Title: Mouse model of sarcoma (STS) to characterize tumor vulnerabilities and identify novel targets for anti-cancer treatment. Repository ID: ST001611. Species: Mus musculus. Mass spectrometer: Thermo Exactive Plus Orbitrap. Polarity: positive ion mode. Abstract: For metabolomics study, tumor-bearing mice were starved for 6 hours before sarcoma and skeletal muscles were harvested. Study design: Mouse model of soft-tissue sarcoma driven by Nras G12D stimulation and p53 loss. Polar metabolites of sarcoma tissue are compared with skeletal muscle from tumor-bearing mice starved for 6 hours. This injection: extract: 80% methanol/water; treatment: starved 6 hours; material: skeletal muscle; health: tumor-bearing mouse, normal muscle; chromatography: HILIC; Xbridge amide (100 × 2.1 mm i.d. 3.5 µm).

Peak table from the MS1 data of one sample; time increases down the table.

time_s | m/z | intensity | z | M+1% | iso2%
496 | 126.055 | 2.5e4 | - | - | -
496 | 198.986 | 2.4e4 | - | - | -
496 | 365.174 | 2.2e4 | - | - | -
498 | 158.013 | 3.2e5 | - | - | -
498 | 116.986 | 1.7e5 | - | - | -
498 | 144.033 | 1.6e5 | - | - | -
498 | 143.036 | 1.5e5 | - | - | -
498 | 100.024 | 7.1e4 | - | - | -
498 | 127.123 | 6.8e4 | - | - | -
498 | 160.046 | 6.4e4 | - | - | -
498 | 142.948 | 5.5e4 | - | - | -
498 | 367.140 | 4.8e4 | - | - | -
498 | 143.038 | 4.5e4 | - | - | -
498 | 195.968 | 4.3e4 | - | - | -
498 | 119.019 | 4.1e4 | - | - | -
498 | 102.968 | 3.8e4 | - | - | -
498 | 257.125 | 3.7e4 | - | - | -
498 | 74.071 | 2.6e4 | - | - | -
498 | 301.151 | 2.5e4 | - | - | -
498 | 138.055 | 2.5e4 | - | - | -
498 | 149.056 | 2.2e4 | - | - | -
498 | 118.123 | 2.1e4 | - | - | -
499 | 206.055 | 4.6e5 | 1 | 6 | -
499 | 112.087 | 2.8e5 | - | - | -
499 | 119.090 | 2.4e5 | - | - | -
499 | 304.162 | 1.5e5 | - | - | -
499 | 435.161 | 1.3e5 | - | - | -
499 | 184.090 | 1.2e5 | - | - | -
499 | 236.150 | 1.1e5 | - | - | -
499 | 170.072 | 1.1e5 | - | - | -
499 | 120.102 | 1.1e5 | - | - | -
499 | 116.082 | 9.1e4 | - | - | -
499 | 128.082 | 8.1e4 | - | - | -
499 | 349.100 | 7.2e4 | - | - | -
499 | 204.087 | 5.8e4 | - | - | -
499 | 184.046 | 4.8e4 | - | - | -
499 | 262.051 | 4.8e4 | - | - | -
499 | 145.134 | 4.7e4 | - | - | -
499 | 154.045 | 4.3e4 | - | - | -
499 | 102.066 | 4.2e4 | - | - | -
499 | 173.103 | 3.4e4 | - | - | -
499 | 85.065 | 3.3e4 | - | - | -
499 | 155.974 | 3.0e4 | - | - | -
499 | 338.183 | 3.0e4 | - | - | -
499 | 166.055 | 2.8e4 | - | - | -
499 | 151.097 | 2.8e4 | - | - | -
499 | 222.113 | 2.7e4 | - | - | -
499 | 200.023 | 2.6e4 | - | - | -
499 | 253.130 | 2.4e4 | - | - | -
499 | 148.108 | 2.4e4 | - | - | -
499 | 309.139 | 2.3e4 | - | - | -
499 | 143.995 | 2.1e4 | - | - | -
500 | 127.098 | 4.6e5 | - | - | -
500 | 351.159 | 2.5e5 | 1 | 17 | -
500 | 276.156 | 1.9e5 | - | - | -
500 | 126.091 | 1.2e5 | - | - | -
500 | 143.118 | 1.1e5 | - | - | -
500 | 285.156 | 1.1e5 | - | - | -
500 | 184.067 | 8.7e4 | - | - | -
500 | 82.998 | 7.3e4 | - | - | -
500 | 125.107 | 7.0e4 | - | - | -
500 | 546.203 | 4.6e4 | - | - | -
500 | 372.188 | 4.2e4 | - | - | -
500 | 392.288 | 3.7e4 | - | - | -
501 | 93.045 | 2.1e5 | - | - | -
501 | 410.180 | 1.9e5 | - | - | -
501 | 260.197 | 1.6e5 | - | - | -
501 | 186.078 | 1.2e5 | - | - | -
501 | 184.082 | 9.9e4 | - | - | -
501 | 126.102 | 8.2e4 | - | - | -
501 | 243.109 | 5.0e4 | - | - | -
503 | 180.077 | 3.5e5 | - | - | -
503 | 265.070 | 3.5e5 | - | - | -
503 | 95.060 | 3.4e5 | 1 | 12 | -
503 | 99.092 | 3.4e5 | - | - | -
503 | 164.082 | 3.0e5 | - | - | -
503 | 475.203 | 2.4e5 | - | - | -
503 | 152.082 | 2.3e5 | - | - | -
503 | 114.061 | 2.0e5 | - | - | -
503 | 82.052 | 1.5e5 | - | - | -
503 | 336.140 | 1.3e5 | - | - | -
503 | 309.104 | 1.2e5 | - | - | -
503 | 138.066 | 1.1e5 | - | - | -
503 | 111.068 | 7.3e4 | - | - | -
503 | 438.211 | 6.5e4 | - | - | -
504 | 253.096 | 3.4e5 | - | - | -
504 | 501.159 | 3.1e5 | - | - | -
504 | 177.168 | 2.9e5 | - | - | -
504 | 489.220 | 2.6e5 | - | - | -
504 | 150.103 | 2.4e5 | - | - | -
504 | 245.106 | 2.3e5 | - | - | -
504 | 589.176 | 2.3e5 | - | - | -
504 | 372.199 | 1.6e5 | - | - | -
504 | 199.181 | 1.4e5 | - | - | -
504 | 81.044 | 1.2e5 | - | - | -
504 | 382.149 | 1.1e5 | - | - | -
504 | 166.097 | 1.0e5 | - | - | -
504 | 111.055 | 1.0e5 | - | - | -
504 | 96.065 | 9.0e4 | - | - | -
504 | 192.077 | 8.1e4 | - | - | -
504 | 505.180 | 5.4e4 | - | - | -
504 | 72.043 | 4.5e4 | - | - | -
504 | 113.090 | 2.3e4 | - | - | -
505 | 503.236 | 4.5e5 | 1 | 22 | -
505 | 252.114 | 4.4e5 | - | - | -
505 | 96.068 | 4.1e5 | - | - | -
505 | 255.145 | 4.0e5 | - | - | -
505 | 279.086 | 3.7e5 | - | - | -
505 | 194.092 | 3.6e5 | - | - | -
505 | 323.120 | 3.1e5 | - | - | -
505 | 180.114 | 2.3e5 | - | - | -
505 | 97.076 | 1.9e5 | - | - | -
505 | 339.098 | 1.7e5 | - | - | -
505 | 358.208 | 1.6e5 | - | - | -
505 | 223.119 | 1.5e5 | - | - | -
505 | 149.047 | 1.4e5 | - | - | -
505 | 112.555 | 1.3e5 | - | - | -
505 | 179.129 | 9.5e4 | - | - | -
505 | 82.052 | 4.9e4 | - | - | -
505 | 81.043 | 4.3e4 | - | - | -
505 | 135.055 | 3.9e4 | - | - | -
505 | 71.068 | 2.3e4 | - | - | -
506 | 121.567 | 2.1e5 | - | - | -
506 | 167.049 | 1.5e5 | - | - | -
506 | 158.053 | 1.2e5 | - | - | -
506 | 171.090 | 1.0e5 | - | - | -
506 | 519.199 | 9.9e4 | - | - | -
506 | 95.057 | 9.0e4 | - | - | -
506 | 161.572 | 7.5e4 | - | - | -
506 | 235.169 | 7.0e4 | - | - | -
507 | 85.028 | 1.4e5 | - | - | -
507 | 325.113 | 1.2e5 | - | - | -
507 | 279.077 | 1.1e5 | - | - | -
507 | 97.028 | 9.0e4 | - | - | -
507 | 687.469 | 8.9e4 | - | - | -
507 | 668.159 | 5.3e4 | - | - | -
508 | 522.204 | 4.1e5 | 1 | 20 | -
508 | 219.134 | 1.7e5 | - | - | -
508 | 252.144 | 9.3e4 | - | - | -
508 | 487.166 | 7.4e4 | - | - | -
508 | 285.094 | 7.4e4 | - | - | -
508 | 304.125 | 7.0e4 | - | - | -
508 | 125.071 | 6.9e4 | - | - | -
508 | 118.069 | 6.2e4 | - | - | -
508 | 142.134 | 4.8e4 | - | - | -
509 | 174.088 | 3.3e5 | 1 | 6 | -
509 | 102.091 | 2.9e5 | 1 | 6 | -
509 | 274.188 | 2.8e5 | - | - | -
509 | 150.078 | 1.4e5 | - | - | -
509 | 318.202 | 1.3e5 | - | - | -
509 | 482.199 | 1.1e5 | - | - | -
509 | 236.150 | 1.0e5 | - | - | -
509 | 261.156 | 1.0e5 | - | - | -
509 | 189.135 | 8.6e4 | - | - | -
509 | 278.064 | 6.4e4 | - | - | -
509 | 127.123 | 6.3e4 | - | - | -
509 | 128.082 | 5.8e4 | - | - | -
509 | 329.006 | 5.2e4 | - | - | -
509 | 177.958 | 4.6e4 | - | - | -
509 | 527.159 | 3.9e4 | - | - | -
509 | 128.101 | 3.6e4 | - | - | -
509 | 157.097 | 2.9e4 | - | - | -
509 | 187.001 | 2.7e4 | - | - | -
509 | 371.316 | 2.7e4 | - | - | -
509 | 222.030 | 2.6e4 | - | - | -
511 | 147.077 | 1.9e5 | - | - | -
511 | 133.074 | 1.5e5 | - | - | -
511 | 276.167 | 1.0e5 | - | - | -
511 | 82.014 | 1.0e5 | - | - | -
511 | 139.098 | 9.2e4 | - | - | -
511 | 131.101 | 7.7e4 | - | - | -
511 | 314.208 | 5.6e4 | - | - | -
511 | 164.128 | 4.0e4 | - | - | -
511 | 85.076 | 3.6e4 | - | - | -
511 | 134.118 | 3.5e4 | - | - | -
511 | 172.153 | 3.2e4 | - | - | -
511 | 165.114 | 3.0e4 | - | - | -
511 | 161.980 | 2.9e4 | - | - | -
511 | 156.070 | 2.8e4 | - | - | -
511 | 383.070 | 2.3e4 | - | - | -
511 | 83.015 | 2.3e4 | - | - | -
512 | 223.075 | 1.2e5 | - | - | -
512 | 241.032 | 9.0e4 | - | - | -
512 | 322.993 | 5.6e4 | - | - | -
512 | 146.093 | 3.8e4 | - | - | -
512 | 429.041 | 3.0e4 | - | - | -
512 | 103.006 | 2.7e4 | - | - | -
512 | 89.079 | 2.5e4 | - | - | -
512 | 444.032 | 2.5e4 | - | - | -
512 | 94.065 | 2.3e4 | - | - | -
512 | 118.090 | 2.2e4 | - | - | -
513 | 130.087 | 9.0e4 | - | - | -
513 | 248.160 | 8.9e4 | - | - | -
513 | 298.138 | 6.4e4 | - | - | -
513 | 102.968 | 4.2e4 | - | - | -
513 | 144.139 | 3.3e4 | - | - | -
513 | 422.225 | 3.0e4 | - | - | -
513 | 790.345 | 2.8e4 | - | - | -
513 | 147.064 | 2.5e4 | - | - | -
513 | 354.285 | 2.4e4 | - | - | -
